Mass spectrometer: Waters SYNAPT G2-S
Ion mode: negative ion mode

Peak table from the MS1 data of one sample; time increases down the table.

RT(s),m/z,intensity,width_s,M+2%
295,179.056,5.1e2,5,-
295,242.140,4.9e2,8,-
295,555.103,4.7e2,5,-
295,524.061,4.6e2,4,-
295,473.107,4.3e2,4,-
295,474.117,3.4e2,4,-
295,303.053,3.4e2,13,-
295,513.230,3.4e2,4,-
295,559.107,3.3e2,22,-
296,425.179,2.6e3,5,-
296,323.158,8.9e2,6,-
296,598.117,2.9e2,9,-
296,368.115,2.8e2,19,-
296,364.015,2.6e2,18,-
297,263.128,4.4e3,5,-
297,219.139,4.2e2,6,-
297,232.882,2.8e2,24,-
297,472.160,2.7e2,8,-
299,330.840,1.0e3,57,-
299,273.170,8.7e2,6,-
299,255.054,7.7e2,13,-
299,194.927,6.2e2,65,-
299,204.066,5.8e2,6,-
299,248.989,4.0e2,22,-
299,695.161,2.6e2,15,-
300,361.148,2.9e3,5,-
300,243.124,1.8e3,6,-
300,444.184,8.9e2,5,-
300,429.211,7.3e2,8,-
300,221.118,7.1e2,7,-
300,262.111,6.0e2,28,-
300,363.072,2.9e2,5,-
300,385.148,2.9e2,13,-
301,255.065,2.3e3,21,-
301,199.097,1.8e3,7,-
301,223.061,1.6e3,5,-
301,443.063,1.5e3,4,-
301,221.079,1.3e3,4,-
301,319.045,5.8e2,7,-
301,238.890,5.1e2,48,-
301,417.210,4.1e2,7,-
301,358.839,3.8e2,6,-
301,391.101,3.8e2,5,-
301,507.146,3.2e2,6,-
301,450.789,3.1e2,32,-
302,387.200,4.6e3,6,-
302,385.185,2.5e3,5,-
302,268.154,1.8e3,6,-
302,381.227,5.0e2,4,-
302,542.029,3.5e2,51,-
303,215.107,1.8e3,5,-
303,379.043,8.4e2,4,-
303,483.103,6.1e2,7,-
303,433.207,6.0e2,5,-
303,327.083,4.9e2,4,-
303,218.905,3.9e2,33,-
303,281.045,3.0e2,6,-
303,663.259,2.9e2,5,-
303,366.037,2.6e2,16,-
303,200.986,2.5e2,15,-
304,227.107,7.0e2,5,-
304,457.074,6.8e2,6,-
304,409.146,4.6e2,4,-
305,284.149,2.0e3,5,-
305,223.040,7.4e2,25,-
305,245.118,6.3e2,5,-
305,195.045,6.1e2,34,-
305,461.070,6.0e2,6,-
305,507.112,4.8e2,8,-
305,393.157,4.4e2,11,-
305,238.892,4.4e2,13,-
305,286.165,4.3e2,7,-
305,359.170,4.0e2,9,-
305,245.012,3.7e2,17,-
305,347.185,3.1e2,4,-
305,273.006,2.6e2,11,-
306,452.953,1.8e3,25,-
306,256.154,1.6e3,6,-
306,225.054,6.3e2,37,-
306,197.081,5.9e2,6,-
306,557.132,3.9e2,8,-
306,425.142,3.6e2,13,-
306,253.558,3.5e2,9,-
306,285.134,3.3e2,6,-
306,333.691,2.6e2,13,-
307,232.874,1.0e3,16,-
307,323.135,8.5e2,5,-
307,373.093,3.9e2,5,-
307,208.053,3.4e2,27,-
307,333.653,3.2e2,6,-
307,391.194,2.9e2,6,-
307,333.672,2.6e2,14,-
307,241.882,2.6e2,10,-
308,456.154,2.0e3,17,-
308,201.114,2.9e2,9,-
308,206.081,2.5e2,7,-
309,266.139,3.1e3,5,-
309,427.194,4.8e2,7,-
309,386.086,4.1e2,5,-
309,270.829,4.1e2,6,-
309,347.206,4.0e2,5,-
309,334.129,3.7e2,10,-
309,333.588,3.7e2,5,-
309,468.926,2.9e2,10,-
309,425.179,2.9e2,7,-
311,265.144,1.1e3,9,-
311,209.060,7.5e2,23,-
311,285.076,5.2e2,18,-
311,134.894,3.8e2,31,-
311,462.961,3.1e2,13,-
311,333.571,2.8e2,20,-
312,289.165,3.8e2,8,-
312,305.063,3.7e2,8,-
312,688.998,3.5e2,15,-
312,453.957,2.9e2,15,-
312,333.606,2.7e2,9,-
313,351.016,2.2e3,33,-
313,379.141,1.9e3,9,-
313,365.031,1.6e3,14,-
313,240.124,8.1e2,5,-
313,215.001,7.7e2,31,-
313,451.156,5.7e2,5,-
313,323.077,5.3e2,4,-
313,287.056,5.1e2,7,-
313,152.917,5.1e2,41,-
313,271.060,4.7e2,17,-
313,225.056,4.6e2,17,-
313,157.123,3.2e2,4,-
313,572.138,3.1e2,4,-
313,333.030,3.0e2,17,-
314,503.116,1.4e3,5,-
314,448.216,1.1e3,5,-
314,361.185,9.9e2,5,-
314,193.035,7.2e2,7,-
314,218.979,3.0e2,22,-
314,603.124,3.0e2,5,-
314,243.159,2.9e2,5,-
314,333.686,2.8e2,7,-
315,483.173,4.5e3,5,6
315,452.193,2.9e3,5,-
315,199.097,1.4e3,8,-
315,155.108,1.2e3,7,-
315,581.138,9.5e2,6,-
315,550.159,7.1e2,5,-
315,200.129,6.0e2,4,-
315,157.087,4.5e2,6,-
315,481.134,3.6e2,8,-
315,221.079,3.5e2,7,-
315,333.623,2.9e2,19,-
315,333.650,2.8e2,15,-
315,315.102,2.7e2,24,-
316,247.838,6.9e2,34,-
316,320.153,5.4e2,6,-
316,196.098,4.7e2,4,-
316,443.189,4.2e2,9,-
316,333.714,3.0e2,4,-
316,333.636,2.7e2,22,-
317,391.195,1.4e3,5,-
317,224.047,8.3e2,33,-
317,475.085,7.5e2,8,-
317,411.165,2.8e2,7,-
317,179.883,2.5e2,18,-
317,322.843,2.5e2,15,-
318,284.150,3.2e3,5,-
318,355.138,1.4e3,6,-
318,435.221,6.2e2,5,-
318,404.098,3.6e2,6,-
318,248.902,2.7e2,9,-
319,334.131,6.4e2,8,-
319,429.175,6.4e2,5,-
319,278.879,6.1e2,46,-
319,352.822,5.8e2,17,-
319,162.023,3.1e2,10,-
320,180.912,1.4e3,64,-
320,373.184,9.3e2,6,-
320,270.134,8.4e2,8,-
320,256.155,6.6e2,5,-
320,429.210,4.0e2,8,-
321,473.142,2.0e3,6,-
321,339.106,8.5e2,6,-
321,245.139,8.2e2,6,-
321,282.134,5.7e2,5,-
321,260.873,4.2e2,43,-
321,571.106,4.0e2,8,-
321,299.185,2.8e2,8,-
321,171.102,2.8e2,13,-
323,266.139,2.0e3,5,-
323,263.128,6.2e2,9,-
323,459.219,5.5e2,8,-
323,421.112,3.8e2,12,-
323,315.100,2.7e2,10,-
324,306.061,1.5e3,5,-
324,259.096,5.7e2,7,-
324,513.183,3.9e2,4,-
324,514.067,3.5e2,7,-
324,347.183,2.5e2,5,-
325,433.111,2.1e3,5,-
325,547.070,1.5e3,5,-
325,323.076,9.3e2,4,-
325,569.053,5.9e2,4,-
